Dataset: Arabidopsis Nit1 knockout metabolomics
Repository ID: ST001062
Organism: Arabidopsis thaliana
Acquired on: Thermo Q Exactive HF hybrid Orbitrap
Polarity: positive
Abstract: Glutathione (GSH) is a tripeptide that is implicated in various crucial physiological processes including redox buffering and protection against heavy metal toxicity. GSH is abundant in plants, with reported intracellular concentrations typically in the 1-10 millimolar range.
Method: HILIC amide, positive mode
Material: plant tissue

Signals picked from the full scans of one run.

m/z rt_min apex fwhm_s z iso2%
178.9928 7.61 6.2e6 6 - -
116.0655 7.61 4.5e6 3 - -
275.0673 7.61 2.6e6 5 - -
154.1679 7.61 2.2e6 4 - -
218.0282 7.61 2.1e6 6 - -
217.0507 7.61 1.4e6 2 - -
213.0371 7.61 7.0e6 2 1 -
446.0223 7.62 3.0e6 5 - -
148.0427 7.62 2.1e6 8 - -
136.0792 7.62 1.4e6 5 - -
347.1316 7.63 8.9e6 4 1 -
342.1761 7.63 3.8e6 5 1 -
693.0718 7.63 3.4e6 4 1 20
257.0633 7.63 3.4e6 4 - -
366.0654 7.63 2.7e6 5 1 10
441.0678 7.63 2.2e6 5 - -
329.1378 7.63 1.3e6 5 - -
333.1090 7.63 1.1e6 3 - -
87.0442 7.63 6.2e6 6 - -
182.0305 7.63 5.5e6 5 - -
276.0031 7.63 5.1e6 5 1 16
553.1194 7.63 4.9e6 3 1 13
114.0374 7.63 4.0e6 7 - -
192.0302 7.63 2.3e6 5 - -
353.1711 7.63 1.8e6 5 1 -
211.0691 7.63 1.8e6 5 - -
423.1104 7.63 1.7e6 3 - -
190.0711 7.63 1.5e6 4 - -
215.1392 7.64 9.0e6 5 - -
375.1529 7.64 6.2e6 3 1 -
315.1222 7.64 5.5e6 3 1 -
445.0924 7.64 5.3e6 3 1 -
308.1220 7.64 5.3e6 4 1 -
118.0320 7.64 4.6e6 5 - -
240.0504 7.64 4.1e6 5 - -
240.0844 7.64 4.1e6 4 1 -
117.0677 7.64 4.0e6 5 - -
168.0454 7.64 3.7e6 6 - -
575.1013 7.64 3.4e6 3 1 9
130.0323 7.64 2.9e6 5 - -
130.0864 7.64 2.4e6 5 - -
424.0403 7.64 2.0e6 5 - -
87.0264 7.64 1.9e6 5 - -
286.1399 7.64 1.8e6 5 - -
128.0528 7.64 1.8e6 5 - -
319.1293 7.64 1.5e6 3 - -
117.6128 7.64 1.3e6 5 - -
116.4162 7.64 1.2e6 5 - -
344.0835 7.64 7.7e6 5 1 -
243.0477 7.64 6.6e6 3 1 -
170.0483 7.64 4.0e6 5 - -
199.0214 7.64 2.5e6 3 - -
382.0758 7.64 2.0e6 6 - -
164.0199 7.64 1.7e6 6 - -
342.1042 7.64 1.6e6 2 - -
115.7269 7.64 1.5e6 3 - -
116.4146 7.64 1.5e6 3 - -
180.0314 7.64 1.4e6 5 - -
114.5573 7.64 1.3e6 6 - -
238.0922 7.64 1.2e6 3 - -
117.6143 7.64 1.2e6 4 - -
188.0554 7.64 1.2e6 3 - -
198.0974 7.65 6.4e6 4 - -
86.0601 7.65 5.5e6 6 - -
261.1270 7.65 1.7e6 3 - -
177.0395 7.65 1.4e6 3 - -
532.1674 7.66 7.2e6 3 1 -
158.0925 7.66 5.3e6 5 - -
210.0374 7.66 3.4e6 3 - -
414.1044 7.66 2.1e6 4 - -
231.1341 7.66 1.8e6 4 - -
180.0867 7.66 3.4e6 5 - -
225.0347 7.66 1.4e6 2 - -
225.0757 7.67 1.6e6 3 - -
100.0758 7.67 6.0e6 7 - -
175.1404 7.67 4.7e6 2 - -
229.0320 7.67 4.7e6 2 - -
250.0147 7.67 3.7e6 5 - -
263.0739 7.67 3.0e6 2 - -
66.1155 7.67 2.2e6 2 - -
80.2771 7.67 1.9e6 2 - -
299.1339 7.67 1.8e6 4 - -
346.0957 7.67 1.6e6 3 - -
444.1147 7.67 1.5e6 3 - -
137.0810 7.67 1.4e6 4 - -
80.2786 7.67 1.1e6 2 - -
316.1604 7.68 8.0e6 4 1 -
154.1556 7.68 3.7e6 2 - -
101.0598 7.68 2.2e6 5 - -
209.0187 7.68 1.8e6 2 - -
68.1298 7.68 1.7e6 2 - -
512.2066 7.68 1.7e6 3 1 -
189.1234 7.68 1.6e6 2 - -
152.6390 7.68 1.1e6 2 - -
187.0367 7.69 6.7e6 2 - -
218.1024 7.69 4.3e6 6 1 -
112.9999 7.69 3.1e6 3 - -
119.0896 7.69 1.9e6 3 - -
144.1019 7.69 1.1e6 2 - -
124.0394 7.70 4.3e6 1 1 -
74.0965 7.70 4.3e6 15 - -
159.0766 7.70 2.6e6 6 - -
161.0381 7.70 1.3e6 2 - -
491.1640 7.70 9.4e6 2 1 -
407.0986 7.70 6.1e6 2 1 -
302.1349 7.70 5.5e6 3 1 8
507.1379 7.70 3.4e6 2 1 -
423.0724 7.70 3.3e6 2 - -
531.1900 7.70 2.2e6 2 1 -
163.0901 7.70 2.0e6 41 - -
143.0816 7.70 1.5e6 3 - -
163.0602 7.70 1.4e6 3 - -
191.1027 7.70 1.4e6 3 - -
285.1084 7.70 1.1e6 2 - -
255.1077 7.71 8.2e6 2 1 -
300.1656 7.71 7.5e6 2 1 -
175.1079 7.71 9.2e6 2 1 -
261.1159 7.71 8.5e6 2 1 -
249.0373 7.71 4.4e6 2 1 -
217.0895 7.71 3.6e6 2 - -
305.1421 7.71 3.3e6 2 - -
210.0974 7.71 3.2e6 3 - -
370.1711 7.71 2.3e6 3 - -
176.1282 7.71 2.1e6 3 - -
285.0398 7.71 1.8e6 3 - -
193.0709 7.71 1.8e6 3 - -
97.0285 7.71 1.7e6 3 - -
268.1216 7.71 1.2e6 3 - -
157.0497 7.71 1.1e6 3 - -
268.0928 7.71 1.1e6 4 - -
190.1439 7.72 8.7e6 3 1 -
333.1159 7.72 7.2e6 3 1 -
219.1341 7.72 5.1e6 3 1 -
213.1237 7.72 4.6e6 7 - -
388.1818 7.72 3.3e6 2 1 -
349.0901 7.72 3.2e6 3 1 -
148.0969 7.72 1.9e6 5 - -
154.0975 7.72 1.7e6 3 - -
226.1077 7.72 1.3e6 3 - -
158.0813 7.72 1.2e6 6 - -
325.1397 7.73 7.4e6 3 1 -
328.1605 7.73 5.0e6 3 1 -
261.1448 7.73 1.6e6 3 - -
208.0640 7.73 1.3e6 3 - -
100.0758 7.73 7.9e6 4 - -
180.0691 7.73 2.1e6 3 - -
144.0657 7.73 2.0e6 3 - -
195.0688 7.73 1.5e6 10 - -
317.0804 7.73 1.3e6 2 - -
224.0590 7.73 1.1e6 3 - -
210.0611 7.74 7.8e6 3 1 -
197.0480 7.74 4.0e6 3 - -
238.0923 7.74 1.6e6 3 - -
230.9905 7.75 8.1e6 4 1 8
135.0846 7.75 6.1e6 4 1 -
206.1025 7.75 2.9e6 4 - -
187.0715 7.75 1.6e6 2 - -
128.0707 7.75 1.6e6 10 - -
141.0659 7.75 1.4e6 2 - -
341.0848 7.75 1.4e6 3 - -
115.0868 7.75 1.2e6 3 - -
231.0979 7.75 5.6e6 4 1 -
337.1398 7.75 5.5e6 2 1 -
190.1075 7.75 2.7e6 6 - -
335.1636 7.75 2.3e6 2 - -
365.0875 7.75 2.3e6 3 1 -
205.0822 7.75 2.0e6 2 - -
174.0875 7.75 2.0e6 5 - -
164.0919 7.75 1.9e6 5 - -
188.0919 7.75 1.7e6 2 - -
178.1075 7.75 1.5e6 5 - -
227.0641 7.75 1.4e6 2 - -
147.0764 7.75 1.4e6 5 - -
262.0383 7.75 1.2e6 2 - -
345.1328 7.75 1.2e6 3 - -
90.0551 7.75 1.2e6 3 - -
444.2234 7.75 1.1e6 2 - -
245.0061 7.76 8.9e6 2 1 7
205.1185 7.76 8.0e6 3 1 -
252.1080 7.76 7.6e6 3 1 -
194.1025 7.76 5.6e6 3 1 -
103.0391 7.76 3.5e6 2 - -
207.0501 7.76 1.3e6 2 - -
360.1325 7.76 1.2e6 3 - -
363.1667 7.77 3.0e6 3 1 -
266.0518 7.77 2.4e6 3 - -
240.0272 7.77 1.4e6 3 - -
193.0896 7.77 1.3e6 3 - -
234.0434 7.77 6.8e6 2 - -
202.0712 7.77 6.2e6 3 1 -
240.1709 7.77 5.1e6 3 1 -
352.1477 7.77 2.8e6 3 - -
248.0954 7.77 1.9e6 5 - -
247.1291 7.77 1.8e6 3 - -
185.1650 7.77 1.3e6 5 - -
222.0798 7.77 1.2e6 5 - -
331.0962 7.77 1.1e6 2 - -
229.0457 7.78 2.9e6 2 - -
554.1280 7.78 1.2e6 3 - -
162.1126 7.79 3.2e6 3 1 -
81.0448 7.79 2.3e6 3 - -
272.1245 7.79 1.7e6 3 - -
400.1469 7.79 1.5e6 3 - -
219.0978 7.79 1.2e6 3 - -
123.0846 7.80 8.5e6 3 1 -
231.1706 7.80 8.2e6 2 1 -
259.1405 7.80 6.0e6 4 1 -
176.0556 7.80 5.9e6 2 1 -
132.0656 7.80 3.7e6 5 1 -
275.1241 7.80 2.4e6 2 - -
213.1348 7.80 2.3e6 2 - -
244.1295 7.80 2.0e6 2 - -
198.0376 7.80 1.9e6 2 - -
333.1329 7.80 1.6e6 2 - -
214.0116 7.80 1.6e6 2 - -
114.0551 7.80 1.6e6 5 - -
317.1364 7.80 1.5e6 3 - -
257.1246 7.80 1.5e6 3 - -
191.1214 7.80 1.5e6 18 - -
296.0769 7.80 1.4e6 2 - -
324.0928 7.80 1.2e6 2 - -
233.0588 7.81 2.1e6 2 - -
287.0377 7.81 1.1e6 2 - -
280.0666 7.82 4.7e6 2 1 -
187.1079 7.82 4.5e6 3 - -
132.0479 7.82 4.2e6 12 - -
129.0659 7.82 3.0e6 1 - -
263.0402 7.82 2.6e6 2 - -
300.9961 7.82 1.4e6 2 - -
252.0903 7.82 1.2e6 3 - -
449.1061 7.82 5.8e6 2 1 7
433.1320 7.82 4.7e6 2 1 -
254.0696 7.82 2.5e6 3 - -
418.1349 7.82 2.2e6 3 1 -
207.0801 7.82 1.8e6 3 - -
188.1106 7.82 1.4e6 28 - -
344.1920 7.82 1.3e6 3 - -
152.0707 7.82 1.1e6 7 - -
323.1639 7.83 3.4e6 3 1 -
403.1981 7.83 2.1e6 2 1 -
149.0922 7.83 1.1e6 3 - -
295.1404 7.84 4.8e6 3 1 -
235.1114 7.84 4.7e6 3 - -
67.5228 7.84 3.8e6 2 - -
137.0810 7.84 2.9e6 5 - -
67.5240 7.84 2.3e6 2 - -
261.1448 7.84 2.2e6 2 - -
248.1131 7.84 2.1e6 2 1 -
101.0599 7.84 1.8e6 5 - -
299.1340 7.84 1.7e6 4 - -
243.1818 7.84 1.6e6 2 - -
363.1666 7.84 1.3e6 2 - -
360.1324 7.84 1.1e6 3 - -
321.1159 7.85 9.0e6 4 1 -
100.0760 7.85 7.5e6 2 1 -
169.0973 7.85 5.0e6 7 1 -
337.0899 7.85 4.9e6 4 1 7
261.1085 7.85 4.6e6 5 1 -
98.0602 7.85 3.0e6 4 - -
87.0442 7.85 1.4e6 5 - -
249.0374 7.85 7.9e6 4 - -
193.0709 7.85 7.8e6 4 1 -
86.0601 7.85 7.0e6 2 1 -
148.0969 7.85 4.4e6 5 1 -
516.2307 7.85 3.9e6 3 1 -
228.1080 7.85 3.2e6 5 1 12
129.0547 7.85 3.1e6 4 1 -
64.0190 7.85 1.8e6 3 - -
443.1378 7.85 1.4e6 3 - -
85.0285 7.85 1.4e6 3 - -
111.0442 7.85 1.3e6 4 - -
64.0201 7.85 1.2e6 3 - -
100.0758 7.86 7.3e6 7 1 -
144.0657 7.86 5.9e6 3 - -
294.1010 7.86 1.9e6 3 1 -
232.1197 7.86 1.4e6 12 - -
86.0602 7.87 9.2e6 2 1 -
241.0744 7.87 4.5e6 4 1 -
130.0864 7.87 1.1e6 4 - -
120.0657 7.87 3.1e6 2 - -
175.1080 7.87 2.9e6 3 - -
245.1500 7.87 2.6e6 3 1 -
247.0927 7.87 2.0e6 2 - -
176.1106 7.87 1.3e6 3 - -
285.0488 7.87 1.3e6 2 - -
349.1108 7.87 1.3e6 3 - -
199.1079 7.87 1.2e6 8 - -
349.1723 7.87 1.2e6 3 - -
431.1852 7.88 5.8e6 5 1 -
236.1132 7.88 5.1e6 4 1 -
355.1139 7.88 4.0e6 3 1 -
302.1714 7.88 2.2e6 3 1 -
138.0551 7.88 1.4e6 3 - -
274.0382 7.88 1.1e6 2 - -
312.1105 7.88 1.1e6 5 - -
464.2874 7.89 9.0e6 3 1 -
219.1342 7.89 3.0e6 5 1 -
292.2022 7.89 2.8e6 6 1 -
150.0762 7.89 2.5e6 3 - -
300.1082 7.89 2.0e6 3 1 -
276.1741 7.89 1.1e6 3 - -
61.0401 7.90 2.0e6 3 - -
362.0864 7.90 3.5e6 3 1 -
200.1032 7.90 2.1e6 3 - -
348.1405 7.90 1.7e6 3 - -
245.1630 7.90 1.5e6 3 - -
259.0217 7.90 1.4e6 4 - -
539.1306 7.90 1.3e6 2 - -
227.1392 7.90 1.2e6 3 - -
254.2228 7.90 1.1e6 3 - -
247.1291 7.91 5.1e6 2 1 -
261.1448 7.91 3.6e6 3 1 -
112.0996 7.91 3.1e6 3 - -
243.0479 7.91 1.5e6 4 - -
460.1942 7.91 1.4e6 3 1 -
425.1769 7.91 1.3e6 3 - -
203.0552 7.91 1.2e6 5 - -
238.0923 7.91 1.2e6 5 1 -
529.2220 7.92 3.7e6 3 1 -
100.0758 7.92 7.3e6 4 - -
176.1031 7.92 6.5e6 3 1 -
230.1026 7.92 5.8e6 3 1 26
166.0534 7.92 4.1e6 3 - -
149.0269 7.92 1.9e6 3 - -
406.1147 7.92 1.3e6 3 - -
201.0871 7.92 1.1e6 5 - -
222.0798 7.92 1.1e6 3 - -
180.0690 7.93 6.6e6 3 1 5
124.0395 7.93 5.3e6 3 - -
147.0223 7.93 2.5e6 3 - -
308.1343 7.93 2.3e6 3 1 -
197.1731 7.93 2.1e6 49 - -
173.0559 7.94 4.3e6 3 1 -
234.1087 7.94 1.7e6 3 - -
194.1542 7.94 1.3e6 48 - -
115.0867 7.94 1.2e6 3 - -
129.0369 7.94 2.5e6 24 1 -
388.1817 7.94 2.4e6 4 1 -
261.1271 7.94 1.9e6 2 - -
230.1866 7.94 1.2e6 8 - -
258.1451 7.95 7.3e6 3 1 -
233.1134 7.95 4.3e6 4 - -
375.1150 7.95 4.0e6 2 1 -
605.2056 7.95 2.3e6 2 - -
136.0928 7.96 4.1e6 3 - -
269.1842 7.96 3.3e6 2 - -
515.2604 7.96 3.3e6 3 1 -
323.1243 7.96 2.6e6 3 1 -
254.0694 7.96 2.1e6 3 - -
72.0445 7.96 1.9e6 3 - -
212.1031 7.96 1.8e6 3 - -
471.1169 7.96 1.7e6 3 1 -
110.0272 7.96 1.2e6 3 - -
86.0601 7.97 3.2e6 2 - -
206.0662 7.97 1.2e6 3 - -
133.0690 7.98 7.3e6 2 1 11
235.1114 7.98 5.7e6 5 - -
206.0847 7.98 3.7e6 3 1 -
300.1291 7.98 3.6e6 3 - -
303.1378 7.98 2.2e6 3 1 -
353.1346 7.98 2.0e6 2 1 -
285.1118 7.98 1.4e6 6 - -
553.1434 7.98 1.3e6 2 - -
131.0816 7.98 1.2e6 2 - -
416.1764 7.98 1.1e6 3 - -
194.1025 7.99 7.7e6 7 1 -
136.0992 7.99 6.9e6 2 - -
337.1398 7.99 6.9e6 2 1 -
332.1454 7.99 5.9e6 3 1 -
265.0678 7.99 2.9e6 2 1 -
365.1822 7.99 2.8e6 2 1 -
286.1764 7.99 2.4e6 4 1 -
366.1697 7.99 2.3e6 2 1 -
196.0641 7.99 2.0e6 8 - -
261.1447 7.99 1.8e6 2 - -
114.0551 7.99 1.6e6 8 - -
242.1137 7.99 1.2e6 2 - -
246.1450 7.99 1.1e6 2 - -
453.2240 7.99 1.1e6 2 2 -
436.1453 7.99 7.0e6 2 1 -
259.1404 7.99 2.8e6 3 - -
260.1608 7.99 1.9e6 3 - -
258.0975 7.99 1.3e6 4 - -
397.1538 8.00 2.7e6 2 1 -
326.1085 8.00 1.7e6 2 - -
327.0689 8.01 9.4e6 3 1 2
198.0875 8.01 7.0e6 3 1 8
266.1601 8.01 6.0e6 3 1 -
132.0479 8.01 4.1e6 8 - -
419.1122 8.01 3.2e6 2 1 -
281.1428 8.01 1.9e6 5 1 -
357.2135 8.01 1.3e6 3 - -
261.1270 8.01 2.8e6 2 - -
262.1289 8.01 2.8e6 7 1 -
386.1660 8.01 1.7e6 3 - -
527.1303 8.01 1.3e6 2 - -
256.0818 8.02 7.1e6 3 1 -
541.1826 8.03 4.6e6 2 1 12
203.1029 8.03 4.5e6 2 1 -
294.1187 8.03 2.0e6 4 1 -
